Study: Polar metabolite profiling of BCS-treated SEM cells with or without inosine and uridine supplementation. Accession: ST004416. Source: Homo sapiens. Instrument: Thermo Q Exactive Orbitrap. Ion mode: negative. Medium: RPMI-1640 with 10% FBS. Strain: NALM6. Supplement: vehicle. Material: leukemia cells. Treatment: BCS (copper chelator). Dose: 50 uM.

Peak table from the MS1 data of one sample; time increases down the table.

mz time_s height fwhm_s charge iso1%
73.017 25 2.5e4 17 - -
214.000 28 2.6e4 13 - -
210.973 28 2.6e4 10 - -
337.185 29 3.0e4 10 - -
248.080 29 2.8e4 26 - -
125.902 30 2.6e4 16 - -
166.958 31 3.5e4 50 - -
124.005 34 4.0e4 16 - -
112.000 34 3.3e4 61 - -
744.956 34 2.7e4 7 - -
138.021 35 7.6e5 5 - -
89.024 36 4.5e5 33 - -
360.888 36 3.4e4 23 - -
394.938 36 3.2e4 8 - -
338.974 36 2.6e4 18 - -
396.970 38 8.2e4 29 - -
141.022 38 4.9e4 25 - -
295.137 38 2.6e4 10 - -
138.021 40 7.8e5 5 - -
276.932 40 3.5e4 40 - -
792.543 40 2.6e4 50 - -
309.101 40 2.5e4 17 - -
121.053 41 3.1e4 11 - -
112.989 42 1.4e5 10 - -
169.027 42 2.6e4 7 - -
766.543 43 3.0e4 51 - -
149.037 44 2.7e4 13 - -
124.005 46 4.6e4 5 - -
115.008 46 2.6e4 39 - -
213.150 47 3.2e4 69 - -
190.016 47 2.7e4 79 - -
106.042 48 3.1e5 5 - -
127.016 48 2.5e4 18 - -
194.941 48 2.5e4 27 - -
98.949 49 6.4e4 32 - -
145.088 49 2.6e4 37 - -
365.975 50 2.5e4 20 - -
694.960 53 2.8e4 57 - -
138.021 54 8.2e5 32 - -
427.940 55 5.5e4 62 - -
398.958 55 3.3e4 53 - -
243.160 55 2.9e4 16 - -
201.114 56 3.6e4 80 - -
124.005 57 4.9e4 13 - -
214.146 57 3.8e4 101 - -
309.101 57 2.8e4 22 - -
139.977 59 3.1e4 74 - -
200.987 59 2.6e4 24 - -
368.317 59 2.5e4 16 - -
112.989 60 1.3e5 16 - -
309.153 60 3.4e4 63 - -
323.169 60 3.3e4 97 - -
202.002 60 3.1e4 19 - -
257.212 60 2.8e4 13 - -
302.928 60 2.5e4 22 - -
123.030 60 2.5e4 13 - -
113.062 61 3.3e4 38 - -
216.993 62 2.9e4 43 - -
360.888 62 2.6e4 7 - -
172.026 63 3.0e4 59 - -
297.917 63 2.9e4 87 - -
396.970 65 9.8e4 38 - -
141.022 66 4.1e4 17 - -
644.962 66 3.9e4 53 - -
276.932 66 3.6e4 43 - -
850.615 66 2.8e4 11 - -
214.072 66 2.8e4 48 - -
194.941 66 2.6e4 19 - -
143.036 67 3.6e4 78 - -
201.078 67 3.2e4 45 - -
337.184 67 2.5e4 14 - -
194.047 67 2.5e4 13 - -
458.909 68 4.7e4 48 - -
139.011 69 3.2e4 11 - -
97.041 69 3.0e4 31 - -
89.024 71 4.5e5 17 - -
106.042 71 3.3e5 5 - -
107.037 71 7.0e4 12 - -
141.022 71 4.9e4 23 - -
136.053 71 3.9e4 13 - -
92.026 71 3.2e4 17 - -
111.058 71 3.1e4 36 - -
141.093 71 2.6e4 32 - -
251.096 71 2.5e4 16 - -
152.048 72 2.8e4 51 - -
173.083 73 3.0e4 36 - -
200.175 74 2.7e4 36 - -
806.595 75 3.9e4 43 - -
199.008 75 3.4e4 79 - -
130.052 75 2.9e4 55 - -
215.093 75 2.6e4 23 - -
394.938 77 4.5e4 36 - -
159.104 77 3.2e4 95 - -
200.987 77 2.7e4 11 - -
139.011 77 2.5e4 8 - -
438.966 78 2.8e4 23 - -
186.115 79 4.9e4 61 - -
155.987 79 3.3e4 16 - -
227.166 80 2.9e4 62 - -
368.317 80 2.8e4 23 - -
73.017 80 2.8e4 63 - -
145.042 80 2.7e4 31 - -
112.989 81 1.2e5 8 - -
248.080 81 3.9e4 53 - -
170.981 81 2.8e4 27 - -
179.996 83 2.8e4 18 - -
530.466 84 3.7e4 91 - -
313.175 84 3.7e4 94 - -
249.150 84 2.7e4 14 - -
92.027 84 2.7e4 22 - -
171.001 85 3.8e4 44 - -
138.021 86 8.0e5 13 - -
790.941 86 5.7e4 41 - -
120.058 86 4.1e4 20 - -
153.008 86 3.5e4 44 - -
139.011 86 2.7e4 8 - -
185.004 86 2.5e4 13 - -
150.068 87 3.2e4 17 - -
183.104 87 2.8e4 57 - -
149.037 89 2.9e4 38 - -
112.989 91 1.2e5 6 - -
107.037 91 4.1e4 16 - -
243.160 91 2.8e4 14 - -
311.296 91 2.5e4 6 - -
241.145 93 2.9e4 61 - -
118.043 93 2.5e4 16 - -
106.042 95 3.8e5 8 - -
148.053 95 4.7e4 44 - -
136.053 95 4.1e4 20 - -
380.906 95 3.7e4 55 - -
130.016 95 3.1e4 95 - -
76.988 95 3.0e4 17 - -
122.037 95 3.0e4 10 - -
121.053 95 2.9e4 14 - -
133.053 95 2.7e4 11 - -
192.024 95 2.5e4 25 - -
212.166 95 2.5e4 8 - -
167.018 96 4.4e4 33 - -
112.989 97 1.2e5 5 - -
349.205 97 3.3e4 62 - -
187.135 97 3.2e4 98 - -
161.047 97 2.5e4 11 - -
141.022 98 5.4e4 15 - -
199.992 98 3.3e4 60 - -
112.000 99 3.0e4 31 - -
94.978 101 3.5e4 38 - -
94.984 101 3.3e4 76 - -
227.093 101 2.7e4 26 - -
273.976 101 2.5e4 20 - -
141.094 102 3.3e4 24 - -
199.135 103 4.1e4 20 - -
693.129 103 3.4e4 7 - -
237.077 103 3.3e4 81 - -
721.159 104 1.4e5 8 - -
707.144 104 1.1e5 8 - -
410.996 104 1.0e5 7 - -
624.943 104 5.1e4 6 - -
388.969 104 4.6e4 14 - -
200.175 104 3.1e4 7 - -
236.106 105 9.9e4 106 - -
907.536 105 8.1e4 5 - -
819.522 106 8.3e5 13 1 51
484.305 106 7.5e5 13 - -
836.549 106 6.9e5 31 - -
841.508 106 2.1e5 7 1 53
258.985 106 1.9e5 60 - -
817.506 106 1.6e5 8 - -
822.539 106 1.5e5 7 1 50
771.521 106 1.5e5 6 - -
393.769 106 1.4e5 7 - -
98.509 106 1.3e5 5 - -
849.611 106 1.1e5 5 - -
814.556 106 9.7e4 5 - -
309.174 106 9.4e4 6 - -
870.540 106 7.2e4 6 - -
883.539 108 1.8e6 17 1 54
810.532 108 9.2e5 25 - -
865.508 108 7.6e5 9 1 47
867.521 108 3.7e5 10 1 58
473.282 108 3.1e5 6 - -
776.560 108 1.6e5 6 - -
797.536 108 1.2e5 7 - -
258.008 108 1.2e5 7 - -
765.532 109 4.7e5 12 - -
485.309 109 4.0e5 6 - -
328.286 109 2.4e5 7 - -
716.526 109 1.3e5 5 - -
748.532 110 9.6e5 30 - -
857.524 110 4.8e5 13 - -
837.553 110 4.3e5 14 - -
746.514 110 3.5e5 10 - -
626.273 110 3.1e5 6 - -
265.148 111 1.2e6 11 - -
379.205 111 5.1e5 6 - -
268.983 111 4.7e5 9 - -
106.996 111 2.5e5 5 - -
842.561 112 1.5e6 51 - -
821.578 112 1.5e6 75 - -
279.160 112 7.6e5 23 - -
269.248 112 6.3e5 13 - -
